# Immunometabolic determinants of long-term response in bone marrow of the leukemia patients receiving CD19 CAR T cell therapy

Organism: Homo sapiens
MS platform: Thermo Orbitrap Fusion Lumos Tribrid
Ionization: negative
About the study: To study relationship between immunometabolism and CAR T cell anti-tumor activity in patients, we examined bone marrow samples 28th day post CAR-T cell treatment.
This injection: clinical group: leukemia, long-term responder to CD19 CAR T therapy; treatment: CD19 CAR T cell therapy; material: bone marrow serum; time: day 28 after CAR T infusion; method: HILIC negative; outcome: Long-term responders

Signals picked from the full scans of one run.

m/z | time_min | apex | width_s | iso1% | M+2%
283.0287 | 9.85 | 8.4e5 | 17 | - | -
303.0225 | 9.85 | 4.5e5 | 12 | 29 | 27
359.0150 | 9.85 | 1.9e5 | 17 | 22 | 14
374.9875 | 9.85 | 1.7e5 | 14 | 25 | 47
238.9814 | 9.85 | 1.2e5 | 17 | - | -
425.0409 | 9.85 | 1.2e5 | 9 | 45 | 31
187.0100 | 9.85 | 1.1e5 | 12 | - | -
400.9862 | 9.85 | 9.9e4 | 10 | - | -
336.9938 | 9.85 | 9.3e4 | 7 | - | -
445.0345 | 9.85 | 9.0e4 | 7 | - | -
277.0354 | 9.85 | 6.9e4 | 18 | - | -
285.9895 | 9.86 | 1.8e5 | 17 | - | -
254.9486 | 9.86 | 1.7e5 | 17 | 23 | 21
410.9543 | 9.86 | 1.4e5 | 20 | 29 | 44
231.0362 | 9.86 | 8.2e4 | 15 | - | -
461.0088 | 9.86 | 6.6e4 | 12 | 36 | -
119.0349 | 9.88 | 2.8e5 | 108 | - | -
124.0404 | 9.93 | 1.2e5 | 88 | - | -
121.0295 | 9.97 | 2.4e5 | 160 | - | -
151.0401 | 9.97 | 1.9e5 | 342 | - | -
350.9329 | 9.99 | 1.2e5 | 21 | - | -
365.0319 | 9.99 | 1.1e5 | 23 | - | -
124.0404 | 10.05 | 1.3e5 | 16 | - | -
115.0400 | 10.07 | 1.8e5 | 158 | - | -
215.9600 | 10.08 | 1.2e5 | 54 | - | -
112.9880 | 10.08 | 1.6e5 | 30 | - | -
73.0297 | 10.13 | 5.9e5 | 2 | - | -
208.9210 | 10.15 | 1.2e5 | 63 | - | -
133.0142 | 10.15 | 7.9e4 | 44 | - | -
191.0198 | 10.17 | 6.3e5 | 212 | 8 | -
195.0448 | 10.17 | 8.4e5 | 58 | 8 | 2
268.9421 | 10.17 | 4.5e5 | 127 | 8 | -
314.9787 | 10.17 | 1.8e5 | 126 | - | -
210.9100 | 10.17 | 1.1e5 | 47 | - | -
124.0404 | 10.26 | 1.2e5 | 4 | - | -
115.0400 | 10.27 | 1.7e5 | 5 | - | -
119.0349 | 10.31 | 2.2e5 | 35 | - | -
230.9802 | 10.31 | 1.7e5 | 115 | - | -
115.0400 | 10.52 | 1.9e5 | 23 | - | -
141.0218 | 10.55 | 7.6e4 | 24 | - | -
